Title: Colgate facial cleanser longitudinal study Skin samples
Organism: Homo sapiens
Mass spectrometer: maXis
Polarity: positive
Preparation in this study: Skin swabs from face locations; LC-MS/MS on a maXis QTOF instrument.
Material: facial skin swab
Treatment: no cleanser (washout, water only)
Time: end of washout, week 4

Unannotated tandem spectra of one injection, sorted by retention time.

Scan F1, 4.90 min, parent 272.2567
strong (>30%): 254.242 272.253
medium (5-30%): 103.073 151.150 161.131 167.104 187.027 191.176 195.103

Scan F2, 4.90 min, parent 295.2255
strong (>30%): 81.069 135.118 137.132 139.149 142.937 177.162 178.159 183.105 275.197 290.164 293.209
medium (5-30%): 153.088 179.112 220.028 236.080 277.182 279.227

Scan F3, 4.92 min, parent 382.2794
strong (>30%): 171.138 172.141 365.252
medium (5-30%): 125.100 158.120 169.085 200.153 207.141 227.130 264.978 277.147 285.072 323.184 329.208 363.202 366.260 380.218 380.243

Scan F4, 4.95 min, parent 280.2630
strong (>30%): 280.259
medium (5-30%): 123.077 127.070 151.143 191.101 193.150 205.948 206.103 237.145 248.103 260.237 262.257 278.244
weak (<5%): 177.132 185.131 223.133 234.946

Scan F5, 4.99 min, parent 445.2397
strong (>30%): 445.240
medium (5-30%): 319.138
weak (<5%): 95.088 139.110 155.105 177.147 234.154 249.150 261.127 301.131 320.139 321.140 340.325 367.208 387.238 388.237 425.315 429.246

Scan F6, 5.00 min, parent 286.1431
strong (>30%): 201.055 202.057 286.147
medium (5-30%): 101.058 112.078 135.047 159.039 167.108 171.040 174.060 209.159 223.210 240.235 241.239 243.220 244.235 267.194 284.184

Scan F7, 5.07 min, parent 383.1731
strong (>30%): 171.137 225.004
medium (5-30%): 131.073 133.083 143.034 145.049 149.141 156.059 172.139 177.114 243.014 283.177 381.185 381.219
weak (<5%): 185.188 225.045 279.178 291.184

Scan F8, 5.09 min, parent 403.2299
strong (>30%): 171.138
medium (5-30%): 89.059 127.110 133.087 165.013 175.096 177.114 204.141 223.170 240.132 327.204 350.150 361.150
weak (<5%): 172.138 247.067 261.109 284.175 361.272

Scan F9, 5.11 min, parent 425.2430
strong (>30%): 171.136
medium (5-30%): 127.115 137.058 161.100 161.995 174.993 177.109 191.127 199.141 217.128 221.143 295.154 322.314 331.213 353.219 399.216 407.225 423.236

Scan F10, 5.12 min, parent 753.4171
strong (>30%): 753.421
medium (5-30%): 205.131 229.135 401.202 749.469 751.387
weak (<5%): 129.099 208.109 241.141 263.201 285.183 388.208 452.216 457.293 541.273 562.273 695.423 737.463

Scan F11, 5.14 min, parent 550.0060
strong (>30%): 105.068 115.960 173.134 221.948 237.111 265.134 275.019 285.181 298.935 321.934 337.102 351.202 393.284 419.222 547.284 547.332 547.362 548.363

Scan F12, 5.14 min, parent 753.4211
strong (>30%): 153.097 263.089 265.163 277.125 306.279 313.157 313.192 416.146 701.373 751.403 753.415
medium (5-30%): 99.041 131.067 299.196 330.302 394.183 424.189 514.264

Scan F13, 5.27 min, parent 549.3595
strong (>30%): 549.362
weak (<5%): 87.039 95.086 133.084 144.106 174.990 183.951 196.145 231.178 237.113 253.178 259.125 287.183 288.209 409.151 546.394 547.199 547.312

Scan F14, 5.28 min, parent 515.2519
strong (>30%): 143.032 225.008 229.213 515.247
medium (5-30%): 103.039 117.087 133.085 135.105 141.159 180.119 195.120 230.219 251.028 269.036 335.284 357.082 375.096 462.253

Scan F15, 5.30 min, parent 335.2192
strong (>30%): 335.218
medium (5-30%): 105.046 135.118 170.114 185.152 209.186 229.125 239.201 255.170 257.049 273.196 319.184
weak (<5%): 225.217 302.216 317.221 319.230 333.677

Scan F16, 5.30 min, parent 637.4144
strong (>30%): 637.416
medium (5-30%): 109.097 635.336
weak (<5%): 109.065 127.075 149.095 157.102 181.121 241.197 263.041 278.953 309.074 309.190 341.219 443.057 503.337 611.272 635.383

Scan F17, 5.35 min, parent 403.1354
strong (>30%): 113.967 211.929 229.942 259.137 269.086 277.145 375.109 380.110 396.265 398.132
medium (5-30%): 276.905 278.155 300.172 329.152 356.111 376.118 382.142 401.344

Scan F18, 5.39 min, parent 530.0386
strong (>30%): 206.979 282.986 380.976 456.983 511.010 513.008
medium (5-30%): 210.948 228.959 284.982 286.961 304.971 358.993 360.990 435.002 436.998 512.014 514.019 515.005

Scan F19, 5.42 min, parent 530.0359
strong (>30%): 206.981 282.992 513.014
medium (5-30%): 210.954 228.962 284.988 286.958 304.973 358.995 360.993 380.980 435.002 437.008 456.988 511.011 514.020 515.007
weak (<5%): 272.986

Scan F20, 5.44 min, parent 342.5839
strong (>30%): 105.033 149.059 283.026
medium (5-30%): 106.034 150.063 176.996 212.984 220.992 238.999 265.014 284.029 285.027
weak (<5%): 194.974 195.009 230.995 240.002 281.029

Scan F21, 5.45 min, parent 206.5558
strong (>30%): 105.032
medium (5-30%): 106.042 132.975 160.999 168.993 177.002 179.000 194.973 197.011
weak (<5%): 95.049 150.986 168.960 193.981 195.046

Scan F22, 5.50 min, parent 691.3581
strong (>30%): 89.059 185.198 225.003 229.217 273.242 313.067 333.181 401.115 511.378 511.413 551.215 552.198 647.301 689.368 691.349
medium (5-30%): 206.993 379.144 689.434

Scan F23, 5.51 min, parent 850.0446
strong (>30%): 807.999
medium (5-30%): 227.927 675.984 809.004 850.044
weak (<5%): 125.064 175.992 239.123 299.932 411.945 432.952 451.968 531.313 566.304 655.968 676.986 809.980 811.304

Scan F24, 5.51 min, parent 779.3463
strong (>30%): 735.345 779.337
medium (5-30%): 577.383 631.393 632.398 736.348 737.350
weak (<5%): 467.236 559.373 578.377 633.384 633.410 660.390 693.985 736.016 758.352 759.368 777.419

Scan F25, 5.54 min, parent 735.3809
strong (>30%): 177.109 273.233 315.160 333.168 655.349 656.352
medium (5-30%): 117.087 171.130 224.999 334.175 357.077 445.117 445.137 575.391 639.377 653.352 657.340 732.424

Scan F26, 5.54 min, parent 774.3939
strong (>30%): 577.396 659.397 757.367
medium (5-30%): 133.103 161.097 177.116 233.070 269.096 423.282 462.249 477.234 578.391 660.397 661.406 677.412 693.984 758.356 758.397

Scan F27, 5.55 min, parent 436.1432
strong (>30%): 315.159 333.172 413.125
medium (5-30%): 137.138 165.028 183.149 289.146 290.147 331.171 332.175 334.169 374.174 395.119 396.122 412.127
weak (<5%): 169.114 393.124 394.112

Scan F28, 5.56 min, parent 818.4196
strong (>30%): 621.419 703.425 801.388
medium (5-30%): 211.128 277.092 321.111 385.162 445.166 507.306 622.413 704.432 706.436 721.422 722.442 773.374 779.410 802.388 803.393

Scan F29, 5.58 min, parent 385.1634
strong (>30%): 385.164
medium (5-30%): 122.102 137.055 137.134 138.064 151.095 159.073 159.125 165.061 177.062 217.124 234.981 267.234 290.178 293.202 305.276 327.161 383.217

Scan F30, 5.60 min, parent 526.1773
strong (>30%): 526.180
medium (5-30%): 137.060 141.089 183.119 196.126 234.120 262.052 282.285 308.149 333.090 343.275 406.239 421.273 445.267 445.322 471.349 505.358 507.341
